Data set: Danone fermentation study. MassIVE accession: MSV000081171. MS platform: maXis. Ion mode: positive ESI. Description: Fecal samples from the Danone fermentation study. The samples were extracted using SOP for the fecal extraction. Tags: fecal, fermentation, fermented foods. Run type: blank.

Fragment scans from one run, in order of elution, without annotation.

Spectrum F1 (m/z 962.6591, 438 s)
strong (>30%): 921.613 435.736 337.114 87.043
medium (5-30%): 959.618 958.014 921.671 917.642 912.719 903.021 898.956 871.062 864.487 861.485 805.525 763.493 660.433 619.516 603.416 601.407 565.190 427.292 395.225 377.257 365.137 354.834 323.113 311.185 309.181 287.021 284.170 228.973 203.134 178.111 164.925 88.043

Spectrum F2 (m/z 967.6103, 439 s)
strong (>30%): 967.618
medium (5-30%): 963.667 921.598 365.133 87.043
weak (<5%): 965.827 965.471 964.661 962.660 928.398 904.484 893.213 883.373 870.166 868.317 805.520 799.459 790.605 768.967 689.246 670.457 654.548 630.460 549.767 511.798 502.693 419.046 405.361 369.191 367.212 293.208 269.233 241.103 207.135 190.926 164.931

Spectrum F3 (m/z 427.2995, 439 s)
strong (>30%): 427.302
medium (5-30%): 425.298 381.263 339.836 137.134 107.048
weak (<5%): 425.209 425.158 424.483 411.259 411.111 409.344 392.338 312.288 302.145 256.751 254.805 228.872 170.157

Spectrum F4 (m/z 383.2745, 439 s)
strong (>30%): 383.273
medium (5-30%): 381.126 124.917
weak (<5%): 368.331 366.263 338.337 292.299 212.933 188.031 89.055

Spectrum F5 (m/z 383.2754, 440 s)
strong (>30%): 383.278
medium (5-30%): 290.835 282.865 282.251 261.254 232.885 164.930 145.037 111.115
weak (<5%): 381.257 318.205 226.951

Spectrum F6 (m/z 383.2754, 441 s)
strong (>30%): 383.275
medium (5-30%): 381.106 334.104 286.957 250.095 164.929 161.095 159.075 142.947
weak (<5%): 346.155 323.232

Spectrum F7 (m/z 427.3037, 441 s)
strong (>30%): 427.302
medium (5-30%): 425.281 375.261 264.861 162.960 82.953
weak (<5%): 414.478 408.368 356.262 308.799 267.267 230.824 157.103 133.058 121.093 95.088

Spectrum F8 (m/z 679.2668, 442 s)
strong (>30%): 365.135 337.103
medium (5-30%): 367.135 366.144 338.110

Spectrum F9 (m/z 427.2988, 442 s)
strong (>30%): 427.299
medium (5-30%): 425.483 425.318 425.224 400.073 342.319
weak (<5%): 425.666 425.291 411.272 345.319 324.850 300.867 233.110 229.193

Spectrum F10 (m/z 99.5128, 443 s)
strong (>30%): 98.007 97.011 96.002

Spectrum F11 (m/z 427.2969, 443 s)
strong (>30%): 425.486 411.266 408.332 383.843 383.813 382.457 343.119 333.098 328.097 326.858 281.143 256.910 250.119 207.027 169.091

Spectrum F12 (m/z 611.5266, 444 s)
strong (>30%): 611.528 609.429 337.107 268.716 176.139 117.093 115.088
medium (5-30%): 609.500 608.809 605.867 603.408 593.518 547.953 533.082 492.011 489.771 442.220 429.799 406.060 373.108 370.283 365.306 353.289 352.291 296.695 295.222 277.161 273.186 272.014 259.019 233.177 231.978 221.038 214.933 204.151 113.130

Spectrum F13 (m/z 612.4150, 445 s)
strong (>30%): 612.414
medium (5-30%): 610.359 609.349 601.923 601.424 574.582 457.872 369.310 337.114 337.074 331.216 297.081 244.070 241.098 233.177 215.144 175.133 157.089 121.098
weak (<5%): 602.424 592.942 590.519 539.264 440.309 425.397 366.137 365.132 333.288 255.235 213.108 173.079 135.098 128.948 115.087 99.067 81.029

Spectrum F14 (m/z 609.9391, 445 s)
strong (>30%): 607.501 606.457 591.779 533.541 511.027 499.320 419.039 411.781 383.326 377.078 369.312 365.137 360.246 340.809 337.111 311.307 279.213 215.136 186.116 185.078 175.133 117.090 115.085 81.029
medium (5-30%): 608.331 520.723 516.985 462.403 387.312 368.321 352.287 263.191 254.225 233.185 220.082 116.070

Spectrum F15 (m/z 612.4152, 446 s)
strong (>30%): 612.415
medium (5-30%): 524.081 505.319 441.248 365.320 282.281 220.955 115.082
weak (<5%): 610.858 610.465 609.922 601.415 593.644 592.070 544.007 536.654 514.232 488.265 463.403 455.738 400.215 383.314 352.284 348.303 337.104 318.772 302.208 283.267 244.163 236.241 215.152 195.123 183.072 116.068

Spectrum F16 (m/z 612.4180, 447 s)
strong (>30%): 612.410
medium (5-30%): 609.931 608.932 601.428 530.985 511.028 447.283 406.999 369.305 347.317 337.096 333.284 306.278 302.208 273.187 257.008 247.094 244.166 237.219 233.177 221.140 215.145 203.125 186.122 175.133 157.121 142.122 116.093 115.087 88.074
weak (<5%): 379.156

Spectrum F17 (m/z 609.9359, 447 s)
strong (>30%): 601.435 594.515 593.527 588.517 517.757 507.363 429.291 401.328 387.997 387.341 370.296 369.308 367.871 357.302 352.278 351.308 347.294 337.094 331.226 316.851 297.168 244.169 241.205 233.174 218.120 189.095 175.139 161.100 140.082 117.086 115.089 101.097 99.077

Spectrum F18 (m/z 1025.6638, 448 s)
strong (>30%): 1025.665
medium (5-30%): 1022.539 1021.766 1021.707 980.677 979.633 921.634 338.110 145.074 87.042
weak (<5%): 1005.013 998.703 976.384 971.752 901.244 881.552 803.480 750.496 707.505 609.035 606.018 565.447 525.506 465.022 414.123 337.274 336.064 332.300 241.101 239.965 217.080 215.937 203.125 185.889 184.067 88.045

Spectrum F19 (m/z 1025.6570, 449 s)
strong (>30%): 1025.659
medium (5-30%): 1021.713 979.638
weak (<5%): 1023.713 1022.705 1014.782 1004.699 999.834 984.215 981.708 980.670 979.753 942.843 922.631 921.637 920.078 869.229 863.576 708.494 610.034 520.856 498.743 398.164 390.214 378.258 365.132 337.129 310.838 283.024 281.227 280.161 204.131 203.118 146.090 117.955 87.042

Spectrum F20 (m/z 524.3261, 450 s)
strong (>30%): 524.327 522.595
medium (5-30%): 522.516 522.421 521.552 521.323 518.303 495.415 485.474 473.876 384.943 368.192 365.937 340.972 337.112 328.993 323.853 314.260 247.882 245.137 200.118 195.109 164.928 159.123 139.028 87.043 81.030
weak (<5%): 522.317 144.064

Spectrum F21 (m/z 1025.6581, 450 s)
strong (>30%): 1025.661
medium (5-30%): 1021.704 980.653 979.640 921.601 87.046
weak (<5%): 1023.685 1023.171 1023.104 966.071 882.960 865.563 863.578 829.493 797.838 746.569 713.253 697.508 687.320 674.784 636.864 579.278 387.240 365.146 344.035 308.791 306.838 285.293 241.104 204.130 204.079 200.977 187.038 183.070 145.088 121.084

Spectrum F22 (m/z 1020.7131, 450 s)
strong (>30%): 1020.706 921.596 146.080
medium (5-30%): 1013.011 980.666 979.676 966.159 943.045 902.814 898.803 883.956 833.214 788.658 783.472 751.975 690.904 632.389 614.766 583.255 573.849 544.711 489.271 489.139 487.681 482.783 470.164 469.203 422.220 382.926 355.150 337.095 333.040 313.277 226.113 203.121 87.031

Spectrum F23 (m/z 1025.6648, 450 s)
strong (>30%): 1025.657
medium (5-30%): 1021.709 996.532 979.651 921.642 661.530 368.136 365.145 164.931 87.042
weak (<5%): 980.692 980.646 942.851 861.582 810.042 764.892 724.308 710.748 704.432 699.472 681.541 591.732 514.900 473.258 398.832 397.383 354.319 343.193 337.104 336.298 326.943 286.137 266.881 257.037 233.170 226.114

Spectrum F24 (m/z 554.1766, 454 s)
strong (>30%): 373.095 372.102 371.099 355.068 299.064 225.044 223.062
medium (5-30%): 551.631 374.100 372.061 359.033 357.065 356.066 339.037 337.103 303.027 301.058 300.063 300.034 297.083 287.004 286.144 286.006 285.006 284.029 281.051 267.002 227.023 226.044 224.065 223.109 209.007 207.032 191.000 185.120 99.063

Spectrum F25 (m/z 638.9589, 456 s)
strong (>30%): 638.968 636.588 635.455 630.956 630.434 599.105 542.311 538.719 476.708 465.289 389.278 382.821 365.132 357.277 337.102 329.862 329.160 321.162 291.215 284.814 283.268 233.153 220.137 203.008 197.078 194.081 164.929 158.104 147.117 117.088 117.050
medium (5-30%): 623.432 378.419 256.261 176.132

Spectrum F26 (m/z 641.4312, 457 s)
strong (>30%): 641.438
medium (5-30%): 638.967 638.902 378.301 365.139 358.282 357.271 283.269 273.189 233.172 215.143 186.152 175.130
weak (<5%): 639.452 639.410 638.615 638.543 638.503 637.972 599.389 598.408 576.974 547.026 514.755 466.319 448.291 405.970 367.138 330.386 304.827 244.124 234.163 216.145 201.178 147.112

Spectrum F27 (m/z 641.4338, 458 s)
strong (>30%): 641.435
medium (5-30%): 638.625 635.000 630.946 572.416 545.356 357.281 337.120 233.185 186.122 117.090 101.076
weak (<5%): 638.977 638.941 638.531 622.547 582.552 502.799 488.337 369.270 365.139 358.280 332.938 327.211 327.146 314.199 302.710 246.086 213.111 175.133 139.148 117.068

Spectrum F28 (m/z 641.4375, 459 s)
strong (>30%): 641.438
medium (5-30%): 639.467 618.350 594.335 505.351 365.131 357.275 309.285 244.164 233.168 186.122 175.130 117.091
weak (<5%): 638.373 633.625 633.402 581.011 447.294 420.317 337.063 326.148 311.205 302.208 291.216 273.185 247.158 222.157 217.160 216.219 215.145 175.072 157.103 127.152 120.987 120.088 81.029

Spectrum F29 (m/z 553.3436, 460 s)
strong (>30%): 553.346
medium (5-30%): 551.640 551.378 551.306 550.628 550.567 533.325 532.223 530.836 528.509 373.081 371.090 357.190 355.140 337.111 337.091 297.085 287.185 285.009 223.062 200.118 185.085 88.045 87.043
weak (<5%): 537.508 487.331 430.281 421.785 371.141 356.048 261.154 208.997 205.013 164.892 131.086 99.999

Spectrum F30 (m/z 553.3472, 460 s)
strong (>30%): 553.349 551.632 550.628 87.042
medium (5-30%): 551.581 550.860 550.549 546.499 538.002 529.092 496.817 476.301 472.815 431.241 373.080 372.116 355.073 347.259 337.101 335.666 299.350 284.978 272.977 270.899 268.984 258.157 229.147 227.030 223.059 204.922 204.129 200.123 161.074 91.057 88.046 85.102

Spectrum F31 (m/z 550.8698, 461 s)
strong (>30%): 87.041
medium (5-30%): 550.874 548.488 540.496 540.017 528.504 513.217 501.316 499.182 453.798 450.846 435.284 428.937 395.314 373.087 372.093 371.102 370.234 360.238 355.076 337.104 310.323 298.347 296.184 291.221 280.958 268.301 258.165 245.084 227.128 223.062 203.115 200.082 190.990 161.080

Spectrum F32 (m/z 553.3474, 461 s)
strong (>30%): 553.345 551.631 550.630 87.043
medium (5-30%): 550.869 545.733 536.472 530.344 527.989 527.876 503.107 501.323 493.151 475.290 472.766 395.320 372.099 371.096 355.088 337.106 320.908 319.193 316.696 313.277 303.017 299.059 299.033 289.075 268.000 223.036 203.129 142.935 97.093 95.009 89.060 81.028

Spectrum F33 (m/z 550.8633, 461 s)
strong (>30%): 548.358 531.346 530.382 512.987 483.083 476.210 471.700 458.285 452.054 417.250 411.774 389.106 373.094 371.109 337.098 301.367 298.345 284.888 281.052 258.157 239.992 225.042 203.130 200.099 180.090 164.930 87.041
medium (5-30%): 535.287 533.335 502.349 289.135 287.184 139.081

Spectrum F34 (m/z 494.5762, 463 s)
strong (>30%): 492.563 492.525 492.321 471.748 465.378 452.551 445.317 314.850 303.237 294.933 294.062 283.171 265.163 244.911 242.290 187.113 142.943 133.086 121.100 89.057 88.050

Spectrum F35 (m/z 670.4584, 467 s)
strong (>30%): 670.455
medium (5-30%): 667.983 667.651 666.765 633.811 627.632 547.975 525.476 467.813 465.333 420.219 368.945 365.131 345.743 341.272 336.312 301.217 273.178 261.161 244.161 215.178 215.140 186.123 175.127 159.111 157.125 142.948 142.092 117.089
weak (<5%): 667.403 659.987 632.862 582.335 278.979 224.946 132.086

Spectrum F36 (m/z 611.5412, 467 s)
strong (>30%): 611.538
medium (5-30%): 608.483 519.334 431.407 387.324 383.325 370.300 369.305 365.339 351.303 337.104 333.282 306.278 237.222 187.007 164.928 121.102 116.088 116.068 115.084
weak (<5%): 601.067 593.517 496.333 476.339 395.231 365.310 340.363 334.276 329.263 313.306 305.296 233.166 232.080 228.176 146.095 124.073

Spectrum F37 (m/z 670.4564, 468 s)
strong (>30%): 670.455
medium (5-30%): 668.476 659.953 606.520 603.419 601.424 582.464 507.813 496.471 486.719 425.328 424.671 402.360 337.112 286.067 263.205 262.993 175.112 118.095 115.072 99.076 97.101 81.028
weak (<5%): 667.964 667.896 667.818 621.408 553.198 354.807 277.229 215.144 140.959 117.962 117.084

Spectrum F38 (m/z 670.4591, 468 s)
strong (>30%): 670.456
medium (5-30%): 668.485 667.986 659.968 175.135 117.089
weak (<5%): 668.686 667.612 666.629 659.478 657.467 644.593 581.282 568.720 526.470 506.318 379.188 366.142 365.135 361.351 360.866 357.274 352.923 337.103 273.697 255.071 233.172 215.139 205.118 197.123 186.118 161.080 157.122 140.079 81.026

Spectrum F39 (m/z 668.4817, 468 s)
strong (>30%): 668.476 524.481 186.125 117.092
medium (5-30%): 666.645 666.506 665.381 660.470 659.964 659.470 527.480 525.472 523.484 459.389 447.281 429.255 411.382 386.763 371.215 365.133 357.760 355.200 331.194 321.245 311.207 299.260 292.217 234.174 225.222 197.053 176.135 115.963 95.083 81.030

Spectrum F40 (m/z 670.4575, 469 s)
strong (>30%): 670.457
medium (5-30%): 668.479 667.978 302.208 186.123 175.132 157.116 117.089
weak (<5%): 668.792 668.420 667.476 659.460 576.141 563.375 552.180 531.806 490.795 390.266 365.136 291.220 273.191 244.161 243.083 231.117 215.140 189.039 143.105 121.010 97.063
